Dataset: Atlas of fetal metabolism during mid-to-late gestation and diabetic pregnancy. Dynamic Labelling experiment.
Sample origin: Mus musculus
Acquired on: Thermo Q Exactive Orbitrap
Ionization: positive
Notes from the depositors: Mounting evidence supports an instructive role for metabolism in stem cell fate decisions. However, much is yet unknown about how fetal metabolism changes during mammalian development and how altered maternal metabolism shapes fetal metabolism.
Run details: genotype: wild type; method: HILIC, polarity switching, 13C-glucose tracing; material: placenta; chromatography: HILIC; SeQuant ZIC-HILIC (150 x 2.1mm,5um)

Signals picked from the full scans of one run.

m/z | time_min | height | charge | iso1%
738.8102 | 15.54 | 1.6e4 | - | -
256.0582 | 15.54 | 1.6e4 | - | -
771.7820 | 15.54 | 1.5e4 | - | -
740.7827 | 15.54 | 1.5e4 | - | -
762.7648 | 15.54 | 1.5e4 | - | -
581.8365 | 15.54 | 1.4e4 | - | -
824.7641 | 15.54 | 1.2e4 | - | -
398.8840 | 15.54 | 1.1e4 | - | -
700.7645 | 15.54 | 1.1e4 | - | -
716.8278 | 15.54 | 1.1e4 | - | -
833.7808 | 15.54 | 1.0e4 | - | -
447.3466 | 15.54 | 9.3e3 | - | -
800.8095 | 15.54 | 8.9e3 | - | -
835.7546 | 15.54 | 8.8e3 | - | -
877.7445 | 15.54 | 8.5e3 | - | -
707.8082 | 15.54 | 8.1e3 | - | -
795.7362 | 15.54 | 8.0e3 | - | -
542.3197 | 15.54 | 7.0e3 | - | -
990.7544 | 15.54 | 6.6e3 | - | -
137.0708 | 15.54 | 5.0e3 | - | -
436.3557 | 15.54 | 4.3e3 | - | -
192.9643 | 15.60 | 1.8e4 | - | -
870.6996 | 15.60 | 1.3e4 | - | -
152.9718 | 15.60 | 9.3e3 | - | -
866.7226 | 15.60 | 5.6e3 | - | -
118.0685 | 15.60 | 4.0e3 | - | -
258.9358 | 15.66 | 4.8e4 | - | -
324.9072 | 15.66 | 3.7e4 | - | -
364.8997 | 15.66 | 2.3e4 | - | -
430.8712 | 15.66 | 2.1e4 | - | -
536.8352 | 15.66 | 1.7e4 | - | -
470.8641 | 15.66 | 1.5e4 | - | -
228.0060 | 15.66 | 1.4e4 | - | -
576.8272 | 15.66 | 8.6e3 | - | -
111.9790 | 15.66 | 8.5e3 | - | -
84.9116 | 15.71 | 9.4e4 | - | -
356.8549 | 15.71 | 9.0e4 | - | -
396.8473 | 15.71 | 7.0e4 | - | -
146.9252 | 15.71 | 5.9e4 | - | -
184.9195 | 15.71 | 5.5e4 | - | -
86.9090 | 15.71 | 4.1e4 | - | -
502.8113 | 15.71 | 3.4e4 | - | -
112.1086 | 15.71 | 8.8e3 | - | -
182.9485 | 15.71 | 5.6e3 | - | -
322.8310 | 15.78 | 6.8e4 | - | -
200.8934 | 15.78 | 5.4e4 | - | -
78.9561 | 15.83 | 9.7e4 | - | -
420.7502 | 15.83 | 3.3e4 | - | -
421.1720 | 15.89 | 3.2e4 | - | -
500.7225 | 15.89 | 1.1e4 | - | -
400.7663 | 15.89 | 9.8e3 | - | -
164.8973 | 15.89 | 9.2e3 | - | -
288.0059 | 15.89 | 8.8e3 | - | -
302.8087 | 15.89 | 6.8e3 | - | -
113.1092 | 15.89 | 4.9e3 | - | -
198.9223 | 15.95 | 8.7e4 | - | -
354.7788 | 15.95 | 8.3e4 | - | -
452.6981 | 15.95 | 8.1e4 | - | -
372.7507 | 15.95 | 8.0e4 | - | -
376.7867 | 15.95 | 6.9e4 | - | -
514.6984 | 15.95 | 5.7e4 | 1 | 8
136.0213 | 15.95 | 4.7e4 | - | -
576.6986 | 15.95 | 4.5e4 | - | -
436.7243 | 15.95 | 4.2e4 | - | -
416.7403 | 15.95 | 4.1e4 | - | -
332.1610 | 15.95 | 3.7e4 | 1 | 18
454.6963 | 15.95 | 3.6e4 | - | -
278.8287 | 15.95 | 3.4e4 | - | -
614.6535 | 15.95 | 3.2e4 | - | -
476.7426 | 15.95 | 3.2e4 | - | -
398.7686 | 15.95 | 3.1e4 | - | -
356.7769 | 15.95 | 2.9e4 | - | -
652.6095 | 15.95 | 2.7e4 | - | -
218.8654 | 15.95 | 2.7e4 | - | -
378.7843 | 15.95 | 2.6e4 | - | -
578.6965 | 15.95 | 2.5e4 | - | -
498.7244 | 15.95 | 2.5e4 | - | -
318.7823 | 15.95 | 2.5e4 | - | -
536.6805 | 15.95 | 2.1e4 | 1 | 35
714.6099 | 15.95 | 2.0e4 | - | -
98.9260 | 15.95 | 1.8e4 | - | -
814.5664 | 15.95 | 1.8e4 | - | -
560.7246 | 15.95 | 1.8e4 | - | -
438.7224 | 15.95 | 1.7e4 | - | -
654.6084 | 15.95 | 1.7e4 | - | -
492.6904 | 15.95 | 1.6e4 | - | -
232.0398 | 15.95 | 1.6e4 | - | -
598.6804 | 15.95 | 1.5e4 | - | -
510.6626 | 15.95 | 1.5e4 | - | -
172.9190 | 15.95 | 1.5e4 | - | -
260.8569 | 15.95 | 1.4e4 | - | -
576.6344 | 15.95 | 1.3e4 | - | -
140.9172 | 15.95 | 1.3e4 | - | -
716.6093 | 15.95 | 1.2e4 | - | -
374.7490 | 15.95 | 1.2e4 | - | -
736.5919 | 15.95 | 1.2e4 | - | -
798.5924 | 15.95 | 1.2e4 | - | -
690.5656 | 15.95 | 1.2e4 | - | -
698.6358 | 15.95 | 1.1e4 | - | -
460.7682 | 15.95 | 1.0e4 | - | -
